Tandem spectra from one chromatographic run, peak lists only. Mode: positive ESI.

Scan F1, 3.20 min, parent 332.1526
100.049 6
105.044 6
107.002 8
120.049 7
125.067 6
133.110 9
137.010 7
148.862 8
149.058 100
150.067 6
151.063 9
160.989 7
163.073 5
167.103 5
168.139 7
191.135 7
201.122 6
211.086 5
231.939 8
244.044 5
253.010 5
261.139 8
279.239 7
287.200 5
297.155 5
312.127 7
313.147 5
315.114 12

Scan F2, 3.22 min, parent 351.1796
107.047 3
109.088 4
155.085 4
166.132 4
201.015 3
203.142 4
215.142 4
219.116 3
223.135 3
233.113 3
234.134 4
258.062 3
265.082 3
267.089 3
299.040 3
308.078 4
316.157 4
317.213 3
327.192 7
333.173 5
333.296 7
335.196 5
342.107 3
349.040 4
349.163 11
349.185 13
349.242 4
351.177 100

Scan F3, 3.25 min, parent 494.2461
105.035 11
160.992 42
179.003 14
181.050 100
182.055 16
185.081 26
197.015 10
215.024 16
233.082 29
234.082 11
267.054 70
281.074 12
283.154 46
284.145 11
285.062 36
285.131 13
287.086 10
297.146 12
300.066 10
301.067 10
303.030 16
309.055 11
313.050 11
315.144 11
347.065 11
388.108 62
459.139 24
465.088 13

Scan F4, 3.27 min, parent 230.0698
95.057 7
105.033 100
106.037 50
135.119 8
145.018 18
149.061 35
150.063 95
151.063 11
160.942 5
160.992 16
163.029 15
178.997 15
181.034 6
182.025 7
187.137 6
190.074 7
195.141 6
196.934 6
197.018 29
206.961 5
207.048 19
211.988 5
212.058 5
212.100 49
215.023 38
225.050 11
225.081 12
230.069 69

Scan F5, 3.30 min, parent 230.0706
95.092 9
97.095 9
99.040 9
105.034 100
106.027 6
149.055 27
150.026 6
150.062 42
160.853 8
160.991 52
162.000 7
163.029 15
165.030 9
179.004 24
181.037 6
195.140 6
197.010 42
198.001 6
198.022 9
205.024 7
207.056 7
209.046 9
211.108 9
212.101 29
215.025 74
216.032 5
225.067 9
230.074 45

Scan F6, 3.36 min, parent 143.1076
81.066 21
97.105 38
98.102 4
101.095 19
105.034 19
113.969 19
122.025 14
124.870 17
125.095 100
126.103 21

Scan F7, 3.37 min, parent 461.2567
89.064 5
175.103 5
177.110 9
188.105 8
233.034 6
233.077 70
234.075 14
243.118 6
249.123 7
249.149 18
250.143 7
251.160 100
252.098 5
252.144 7
252.166 9
253.112 6
261.045 5
261.115 7
278.106 5
279.070 6
281.029 5
281.089 6
283.159 6
303.085 5
325.117 5
443.068 6
459.229 7
459.272 7

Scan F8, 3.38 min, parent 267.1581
113.097 4
123.129 4
145.084 4
149.030 5
161.094 6
163.090 5
175.111 7
178.148 5
183.110 6
185.109 5
195.102 4
205.162 4
207.042 3
207.106 7
208.058 4
209.118 10
211.164 4
213.080 3
221.113 3
231.128 4
233.143 5
244.113 3
245.055 3
249.100 3
249.153 9
251.168 5
265.156 3
267.155 100

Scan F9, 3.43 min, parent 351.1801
149.051 3
149.083 4
167.063 4
167.109 3
191.043 4
195.070 5
203.144 4
209.117 3
221.108 3
227.032 3
232.086 7
233.070 3
233.155 3
235.095 29
235.132 4
271.202 3
277.107 8
277.154 5
278.111 3
279.133 5
293.142 14
307.110 3
315.198 5
333.178 10
334.172 3
349.163 22
349.202 17
351.181 100

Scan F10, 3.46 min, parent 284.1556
85.091 38
95.088 34
107.089 45
120.965 41
141.083 51
151.115 55
161.990 38
177.070 51
177.170 40
179.062 37
183.104 43
197.012 37
197.054 56
201.162 50
211.094 52
227.128 87
229.163 41
237.066 49
243.028 36
249.149 38
251.124 42
262.015 49
265.108 36
265.138 52
265.179 55
265.250 44
267.180 59
284.154 100

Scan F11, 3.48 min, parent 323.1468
97.098 4
125.057 4
137.066 4
141.064 4
145.107 5
153.098 6
154.127 5
179.115 4
204.031 5
205.127 5
206.117 7
209.116 9
213.098 6
217.174 5
223.093 5
225.158 7
240.994 4
249.146 4
252.080 5
255.017 5
259.159 4
265.138 5
265.265 4
294.174 5
305.220 5
321.151 9
321.242 4
323.149 100

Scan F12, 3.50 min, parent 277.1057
107.035 8
123.044 17
135.023 9
151.118 11
167.073 11
177.056 14
211.070 10
215.143 10
217.097 11
225.032 15
232.160 8
235.062 11
235.095 13
241.091 20
241.114 11
241.142 17
241.172 8
244.095 12
253.017 16
260.071 9
261.093 8
261.170 15
272.116 8
273.073 4
277.107 100

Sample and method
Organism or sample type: Homo sapiens
Mass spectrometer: maXis
This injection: method: reverse phase C18, positive ESI, maXis II; extract: 80% methanol; treatment: decomposition of donor body outdoors; clinical group: deceased; material: skin swab
Data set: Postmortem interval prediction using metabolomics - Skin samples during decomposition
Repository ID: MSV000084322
